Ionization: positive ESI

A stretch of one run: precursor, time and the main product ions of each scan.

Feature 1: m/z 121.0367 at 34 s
(77.0620,3441), (93.0676,2367), (103.0541,10000), (106.0662,2474)

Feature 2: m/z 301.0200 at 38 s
(108.0651,614), (185.0825,2859), (186.0891,4790), (211.0914,718), (221.0580,10000), (223.0540,1288), (230.0871,629), (283.1732,778), (299.1425,764), (301.0185,2081)

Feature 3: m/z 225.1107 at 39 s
(96.0439,973), (111.0657,1003), (139.0744,973), (145.0179,881), (173.0589,912), (187.0990,851), (206.0785,1793), (208.1031,1155), (223.1006,881), (225.1092,10000)

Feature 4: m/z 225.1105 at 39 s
(91.0550,1068), (109.0904,886), (117.0532,807), (122.1015,807), (142.0652,886), (165.0532,886), (166.0402,781), (176.0547,833), (203.0685,859), (225.1106,10000)

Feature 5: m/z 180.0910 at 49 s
(83.0483,744), (118.0458,674), (134.0448,651), (144.1092,1163), (146.9841,651), (151.0741,1372), (171.0851,9673), (172.0923,1140), (176.0531,884), (180.0901,10000)

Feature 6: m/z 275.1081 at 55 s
(87.0468,773), (125.1002,721), (144.0632,876), (164.0782,799), (183.0653,876), (192.0724,748), (196.9734,953), (215.0580,953), (217.0780,721), (275.1084,10000)

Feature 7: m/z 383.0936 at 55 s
(165.0994,843), (182.0876,1100), (183.1004,1803), (184.1039,1124), (205.0911,1499), (221.0830,1171), (223.0946,1569), (225.1091,10000), (301.1223,1311), (383.0976,8970)

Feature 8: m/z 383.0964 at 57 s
(99.0428,1488), (181.0882,3035), (183.0958,2173), (185.0448,1517), (188.0695,1220), (223.0932,3215), (224.1111,1101), (225.1092,7944), (227.1812,1071), (383.0988,10000)

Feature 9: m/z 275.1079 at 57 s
(85.0282,774), (96.0814,624), (123.0436,667), (143.0859,581), (158.0319,559), (160.0889,559), (188.0809,1183), (195.0973,559), (197.0822,796), (275.1097,10000)

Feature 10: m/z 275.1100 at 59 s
(101.0590,524), (116.9305,471), (139.0439,803), (149.0945,489), (159.0764,471), (166.0381,593), (197.1148,489), (205.0587,524), (273.1677,436), (275.1093,10000)

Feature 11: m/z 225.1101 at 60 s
(113.0616,847), (140.0300,819), (147.0984,763), (151.0832,1102), (158.0139,961), (183.0573,904), (192.0569,819), (207.0945,876), (209.1292,791), (225.1106,10000)

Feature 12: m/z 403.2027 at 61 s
(151.0765,1938), (163.1100,1072), (215.0486,969), (223.1310,10000), (225.1064,1835), (241.1445,3320), (261.0744,1196), (263.0804,1484), (303.0747,1052), (401.2153,1278)

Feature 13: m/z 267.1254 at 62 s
(123.0492,977), (139.0417,1042), (154.0668,1466), (180.0883,945), (211.1451,1205), (224.0958,1042), (231.0479,1368), (249.1082,1271), (265.1420,1042), (267.1222,10000)

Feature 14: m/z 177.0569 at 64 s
(97.0666,2363), (123.0559,848), (123.0791,1302), (126.0461,848), (141.0906,10000), (146.0620,848), (151.0299,1030), (154.0415,1576), (175.0804,1121), (177.0542,848)

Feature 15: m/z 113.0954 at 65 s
(79.0571,1714), (90.9503,1571), (95.0492,3142), (96.0785,1143), (113.0978,10000)

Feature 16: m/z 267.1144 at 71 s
(135.1180,4443), (147.0402,4886), (163.0736,5553), (166.0862,5334), (187.0798,5110), (189.1358,6444), (203.0380,6221), (211.0341,5553), (218.0307,10000), (249.0741,5110)

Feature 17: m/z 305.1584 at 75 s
(109.0640,934), (137.0589,797), (148.0476,1263), (151.1109,797), (193.0866,1538), (222.0835,934), (245.0777,879), (273.2000,851), (303.0831,1044), (305.1577,10000)

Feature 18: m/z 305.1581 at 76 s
(137.0633,939), (138.0703,909), (173.0607,1085), (181.0855,1349), (183.1012,1320), (190.0507,1056), (286.2161,880), (303.1416,2317), (303.1920,968), (305.1605,10000)

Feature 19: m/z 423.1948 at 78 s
(123.0447,2061), (139.0375,3020), (165.0530,1523), (223.0962,8926), (224.0967,1335), (225.0751,914), (225.1090,10000), (226.1137,929), (291.0872,6548), (303.0966,682)

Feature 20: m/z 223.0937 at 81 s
(120.0812,107), (151.0570,158), (155.0667,111), (157.0365,97), (166.0521,97), (183.1005,168), (202.0664,121), (205.0870,225), (213.0947,94), (223.0939,10000)

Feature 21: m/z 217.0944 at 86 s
(99.0451,3806), (123.0757,1151), (127.0727,2065), (141.0918,1445), (144.0816,3274), (161.0718,885), (181.0881,1062), (183.1019,10000), (184.1045,1770), (189.0722,1033)

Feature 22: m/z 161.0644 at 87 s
(116.0031,850), (120.0357,1111), (123.0375,784), (129.0378,523), (138.0458,1929), (141.9573,915), (142.9554,654), (147.0331,784), (147.0513,523), (161.0649,10000)

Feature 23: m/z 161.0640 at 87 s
(94.0781,839), (113.0235,613), (126.0439,1226), (128.0805,968), (133.0349,516), (133.0515,1838), (138.0440,1936), (142.1238,903), (161.0667,10000)

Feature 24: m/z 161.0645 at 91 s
(126.0457,602), (129.0415,743), (134.0102,683), (138.0464,1225), (139.0444,723), (139.9777,502), (147.0475,562), (147.0608,522), (148.0385,542), (161.0639,10000)

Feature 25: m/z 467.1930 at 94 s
(111.0568,1588), (209.0802,1706), (223.1123,2295), (267.1175,10000), (267.1602,2471), (269.1316,2295), (283.1525,1530), (310.0792,2001), (333.9503,1588), (463.7047,1647)

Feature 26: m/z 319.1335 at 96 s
(139.0370,1567), (153.0503,972), (181.0798,1223), (183.0707,1035), (186.0348,941), (217.0912,878), (224.0942,878), (303.1508,3071), (309.1203,1003), (319.1380,10000)

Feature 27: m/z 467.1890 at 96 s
(161.0976,895), (167.1014,776), (174.1275,1105), (251.1278,836), (265.1007,1254), (267.0795,836), (267.1596,1164), (269.1573,865), (283.1424,895), (467.1898,10000)

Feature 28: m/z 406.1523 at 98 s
(104.0695,1085), (137.0603,819), (139.0461,771), (140.0420,1085), (151.0389,1735), (249.0845,1036), (263.0818,1108), (303.0844,10000), (304.0874,1831), (406.1503,892)

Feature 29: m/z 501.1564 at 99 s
(153.1266,984), (181.0480,676), (281.1327,676), (295.1168,758), (299.1513,1434), (303.1024,717), (324.1429,861), (493.5462,779), (499.1391,1168), (501.1608,10000)

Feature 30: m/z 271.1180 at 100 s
(149.0593,1587), (153.0598,1016), (187.0868,1270), (212.0715,1523), (223.0429,1111), (228.1092,1333), (231.0547,857), (258.0724,825), (269.0949,1174), (271.1184,10000)
